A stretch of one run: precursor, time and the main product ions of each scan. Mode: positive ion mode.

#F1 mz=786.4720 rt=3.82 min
	70.029:15.4
	86.064:47.7
	183.128:53.0
	189.067:25.8
	209.073:15.7
	211.126:58.8
	231.154:100.0
	232.155:16.5
	263.125:15.2
	280.152:24.0
	324.218:28.1
	360.183:36.4
	393.242:44.0
	421.239:34.7
	441.301:69.3
	442.306:18.9
	478.262:36.2
	552.320:15.5
	566.319:23.9
	566.820:21.7
	614.846:19.9
	615.350:15.1

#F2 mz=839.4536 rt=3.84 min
	169.112:19.5
	227.085:21.7
	263.127:12.9
	296.185:7.5
	310.128:17.5
	340.177:12.6
	342.172:8.3
	381.206:30.9
	382.209:7.1
	409.202:86.4
	410.204:17.9
	455.261:12.1
	480.278:23.5
	489.234:30.7
	490.238:8.8
	508.274:100.0
	509.276:29.7
	583.323:51.2
	584.325:18.2
	607.345:44.6
	608.348:15.7
	809.422:12.0

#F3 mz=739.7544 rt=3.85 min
	70.030:20.6
	86.064:35.7
	120.053:15.5
	150.035:34.9
	183.129:16.6
	189.067:72.7
	199.088:28.1
	211.125:23.7
	227.086:60.8
	229.138:14.8
	263.127:49.6
	340.175:20.9
	342.173:29.2
	455.260:37.5
	472.288:15.8
	486.267:16.1
	489.237:27.3
	523.812:15.8
	573.349:14.3
	583.322:100.0
	584.327:36.5
	638.354:15.3

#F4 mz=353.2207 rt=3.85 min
	86.064:2.9
	105.039:2.4
	120.054:2.7
	136.052:2.1
	161.071:2.3
	185.048:3.0
	186.033:2.4
	195.038:2.5
	196.090:2.3
	198.081:2.2
	211.034:4.0
	213.096:2.4
	229.044:5.4
	238.083:2.2
	247.104:2.5
	333.196:3.7
	351.169:7.2
	351.204:25.7
	353.221:100.0

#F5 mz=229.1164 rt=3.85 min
	81.011:4.0
	91.022:3.9
	103.025:3.6
	120.051:4.5
	123.067:4.8
	130.039:11.8
	130.975:4.4
	132.055:4.3
	134.998:4.2
	136.037:8.8
	137.045:11.5
	159.069:23.5
	161.015:4.1
	168.060:3.9
	171.069:3.8
	185.086:14.3
	186.096:3.6
	199.068:5.9
	213.084:23.4
	214.092:100.0
	215.095:13.9
	229.117:38.8

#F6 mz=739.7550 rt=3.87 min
	70.030:24.1
	86.064:38.1
	120.053:30.8
	150.034:27.5
	189.067:98.9
	199.088:17.4
	211.126:23.9
	227.085:53.0
	229.139:33.4
	245.113:25.5
	263.127:53.9
	342.172:26.1
	360.188:17.2
	455.260:29.3
	489.235:29.0
	523.814:18.3
	583.323:100.0
	584.327:37.7
	718.364:24.0
	718.867:19.3
	719.374:19.6
	736.408:21.9

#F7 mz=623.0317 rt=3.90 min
	86.064:4.4
	171.055:4.1
	189.067:17.6
	289.932:5.8
	290.915:4.2
	331.945:8.1
	351.951:7.2
	353.947:4.7
	393.962:18.4
	413.970:13.0
	415.966:11.8
	455.982:16.4
	457.979:6.1
	475.989:21.5
	477.986:35.8
	540.004:92.3
	541.005:7.9
	558.015:28.4
	623.032:100.0

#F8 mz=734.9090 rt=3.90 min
	70.030:4.4
	86.027:4.0
	86.064:14.1
	120.054:7.9
	132.040:3.7
	171.054:5.6
	183.129:3.6
	189.067:100.0
	190.069:9.3
	227.087:4.2
	229.139:10.9
	257.065:3.5
	263.126:6.2
	342.158:3.5
	360.185:3.2
	370.156:4.3
	583.323:4.1
	601.327:4.2
	644.012:24.9
	645.010:3.4
	680.396:6.7
	718.370:3.3

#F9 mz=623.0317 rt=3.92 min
	86.064:4.2
	189.067:10.6
	269.924:4.3
	289.930:7.7
	290.914:3.9
	329.947:4.7
	331.943:11.2
	333.938:4.4
	351.951:9.4
	353.947:4.9
	393.964:25.7
	395.960:4.2
	413.970:13.9
	415.966:12.6
	455.981:19.5
	457.978:7.0
	475.990:23.2
	477.985:34.7
	540.003:100.0
	541.006:8.6
	558.014:32.0
	623.031:89.7

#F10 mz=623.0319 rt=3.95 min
	86.028:5.0
	125.965:4.5
	189.066:31.3
	269.922:5.1
	287.936:5.6
	289.932:6.5
	290.914:4.4
	331.943:13.4
	351.952:10.1
	393.963:26.6
	395.960:4.5
	413.972:14.0
	415.967:16.7
	455.983:21.0
	457.979:6.5
	475.990:26.0
	477.985:38.1
	478.985:4.7
	540.004:99.2
	541.006:10.8
	558.016:31.1
	623.032:100.0

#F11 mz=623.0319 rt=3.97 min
	86.064:4.5
	189.066:23.6
	289.931:6.7
	290.915:4.5
	291.928:4.6
	329.947:4.3
	331.943:13.2
	351.951:10.5
	353.947:4.5
	373.955:5.2
	393.964:24.0
	395.961:5.3
	413.970:15.0
	415.966:17.2
	455.983:20.7
	457.979:7.4
	475.990:20.6
	477.985:39.3
	540.004:100.0
	541.005:10.2
	558.015:33.1
	623.032:98.9

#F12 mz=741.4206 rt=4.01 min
	183.128:3.2
	211.125:3.1
	227.101:9.8
	231.153:5.5
	255.098:46.0
	256.101:8.6
	283.095:95.5
	284.098:17.5
	380.153:100.0
	381.156:26.4
	382.158:3.5
	465.245:9.7
	466.248:3.5
	493.241:26.0
	494.243:9.5
	606.328:4.8

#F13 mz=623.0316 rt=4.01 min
	125.965:4.0
	189.067:4.3
	269.922:4.9
	289.930:6.4
	291.927:4.2
	331.943:11.4
	333.939:4.0
	351.950:7.4
	353.947:5.2
	373.957:4.3
	393.963:22.5
	413.971:12.1
	415.965:11.8
	455.981:18.1
	457.977:6.1
	475.990:18.9
	477.985:37.4
	478.984:4.2
	540.004:97.2
	541.005:9.8
	558.016:30.9
	623.031:100.0

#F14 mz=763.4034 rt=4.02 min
	70.031:1.6
	171.055:1.7
	189.067:4.2
	255.099:1.8
	283.095:3.5
	364.214:4.1
	380.153:2.8
	463.285:18.8
	464.290:4.3
	505.240:1.5
	532.251:1.6
	533.235:2.2
	551.251:2.4
	618.326:3.8
	619.330:1.4
	646.324:5.8
	647.324:1.8
	664.335:13.7
	665.336:5.5
	745.391:11.6
	746.396:4.5
	763.403:100.0

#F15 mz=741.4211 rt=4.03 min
	183.128:3.7
	211.126:3.2
	227.101:11.1
	231.154:5.0
	255.098:48.6
	256.101:8.3
	283.095:100.0
	284.098:18.6
	380.153:88.8
	381.156:23.5
	382.159:3.1
	465.245:8.5
	466.250:3.1
	493.241:23.7
	494.243:9.3
	606.329:4.1

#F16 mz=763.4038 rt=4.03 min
	70.030:1.9
	86.064:2.0
	189.067:5.5
	255.098:2.1
	283.094:3.9
	360.181:1.9
	364.211:4.8
	380.155:3.3
	463.285:20.7
	464.288:5.2
	533.235:2.5
	551.246:2.4
	618.327:3.9
	646.320:6.7
	647.326:2.5
	664.333:16.1
	665.336:5.5
	717.401:2.3
	745.394:11.0
	746.392:4.7
	747.398:1.9
	763.402:100.0

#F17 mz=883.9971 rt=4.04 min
	86.065:39.9
	120.054:22.0
	186.103:20.2
	205.076:19.0
	223.089:17.6
	229.101:21.4
	229.138:18.0
	263.125:17.1
	299.196:18.6
	300.180:17.7
	328.177:100.0
	329.177:21.6
	370.167:27.8
	427.249:29.4
	457.225:20.3
	556.294:21.8
	668.375:36.8
	669.382:19.0
	781.464:28.1
	782.466:20.3
	799.421:17.1
	882.447:22.0

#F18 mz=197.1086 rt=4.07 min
	70.031:43.0
	72.046:16.3
	98.030:56.0
	100.046:22.4
	124.085:52.0
	127.056:7.0
	130.974:5.2
	141.114:18.9
	152.087:8.2
	153.042:13.6
	154.050:100.0
	169.111:29.4
	180.083:5.8
	195.093:8.5
	197.108:56.2

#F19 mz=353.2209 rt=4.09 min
	91.023:5.5
	117.030:6.1
	120.052:5.0
	130.975:9.5
	160.090:11.0
	181.082:5.5
	188.062:6.3
	193.077:26.0
	203.088:8.0
	204.093:6.6
	208.093:45.3
	209.098:6.0
	235.151:5.3
	254.103:34.5
	255.103:4.8
	259.157:19.0
	270.168:4.6
	333.193:5.6
	335.209:14.7
	351.168:6.4
	351.203:38.3
	353.220:100.0

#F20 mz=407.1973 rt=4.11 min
	70.029:0.7
	110.042:0.8
	120.054:1.0
	136.051:0.8
	170.033:0.7
	263.066:0.9
	293.086:0.6
	308.113:1.1
	333.154:0.7
	350.125:1.0
	351.132:16.6
	352.135:3.0
	405.222:1.3
	407.197:100.0

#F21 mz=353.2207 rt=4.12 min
	98.029:4.7
	107.020:4.2
	117.030:3.6
	129.074:3.5
	133.078:4.4
	143.062:3.4
	148.988:3.2
	160.089:3.3
	175.096:3.5
	185.117:3.9
	203.093:5.2
	208.093:18.3
	209.096:3.5
	254.104:14.9
	259.156:8.1
	270.173:6.1
	333.194:5.2
	334.200:4.0
	335.207:10.1
	336.217:4.3
	351.205:27.9
	353.220:100.0

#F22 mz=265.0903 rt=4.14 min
	113.031:7.3
	124.964:7.8
	130.037:3.7
	130.975:17.7
	148.987:19.6
	160.988:9.0
	167.003:5.6
	176.984:4.2
	179.000:5.5
	196.055:3.9
	249.128:4.4
	265.091:100.0

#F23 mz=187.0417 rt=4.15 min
	84.926:4.3
	86.067:4.2
	98.945:6.0
	100.960:6.6
	111.999:9.8
	118.972:5.4
	121.007:5.1
	124.964:91.5
	125.969:4.2
	130.976:12.4
	142.977:70.3
	144.991:9.4
	148.987:16.8
	159.069:4.2
	160.990:100.0
	163.007:16.3
	179.002:65.4
	185.085:8.9

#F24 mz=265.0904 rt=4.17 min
	106.033:4.9
	113.029:9.1
	116.960:7.0
	119.059:5.0
	130.975:14.4
	136.035:5.1
	142.979:6.5
	160.989:5.5
	167.001:16.4
	179.002:5.8
	205.022:5.9
	220.083:4.8
	231.043:5.5
	263.084:7.2
	265.090:100.0

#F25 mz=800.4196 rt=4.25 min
	86.064:35.5
	101.041:10.9
	120.053:82.4
	129.075:17.6
	166.065:21.1
	231.096:13.6
	276.121:58.0
	277.105:42.0
	279.106:11.5
	294.132:43.9
	307.098:83.8
	308.103:20.7
	376.179:38.7
	392.193:28.8
	393.199:11.3
	420.189:100.0
	421.195:24.5
	567.264:23.9
	578.328:12.3
	682.290:18.3
	692.372:32.6
	795.375:12.4

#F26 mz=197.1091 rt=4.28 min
	70.030:29.5
	72.046:12.7
	92.988:6.0
	98.029:44.4
	100.047:15.0
	110.032:4.7
	112.000:10.2
	124.085:47.3
	126.017:6.7
	137.044:4.3
	141.113:13.8
	149.082:4.5
	152.085:8.0
	153.041:12.3
	153.114:4.9
	154.051:100.0
	158.008:4.1
	169.113:28.1
	180.076:5.7
	195.096:5.2
	197.109:37.9

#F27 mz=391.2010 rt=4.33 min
	130.975:4.1
	148.988:4.4
	192.081:3.3
	197.110:7.6
	239.996:3.8
	305.161:3.8
	373.168:4.4
	389.213:100.0
	391.203:32.2

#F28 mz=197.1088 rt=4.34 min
	70.030:32.1
	72.046:12.6
	80.017:5.0
	92.988:5.3
	98.029:56.5
	100.045:10.5
	111.995:5.0
	113.008:4.6
	124.085:47.4
	126.052:7.7
	135.066:5.4
	141.116:11.3
	153.042:18.5
	154.050:100.0
	169.112:27.2
	180.080:5.3
	195.097:5.7
	197.108:32.1

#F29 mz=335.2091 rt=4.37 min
	84.047:5.0
	130.977:8.2
	135.094:3.3
	148.988:7.4
	163.089:3.6
	167.001:3.7
	174.105:10.7
	185.048:4.4
	220.116:12.2
	317.193:4.4
	319.220:4.2
	333.158:6.6
	333.192:17.0
	335.208:100.0

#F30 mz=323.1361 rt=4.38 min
	95.019:5.0
	98.955:5.7
	112.047:6.9
	121.002:5.8
	130.977:22.8
	138.028:5.3
	139.013:5.4
	148.988:13.3
	150.028:7.8
	154.064:9.2
	187.005:5.3
	205.019:5.7
	211.152:12.9
	233.021:5.5
	251.108:15.9
	277.201:24.7
	278.206:8.1
	293.196:9.4
	305.200:88.1
	306.203:32.7
	321.195:6.1
	323.137:100.0

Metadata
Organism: Staphylococcus sp.
Mass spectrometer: impact HD
Study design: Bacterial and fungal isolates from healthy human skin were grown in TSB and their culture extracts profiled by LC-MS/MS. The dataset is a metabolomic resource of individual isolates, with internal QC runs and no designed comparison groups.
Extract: SPE HLB, 100% MeOH elution
Medium: TSB
Material: culture extract of skin isolate
Setting: human skin isolate
Study: Human Skin Microbiome Isolates
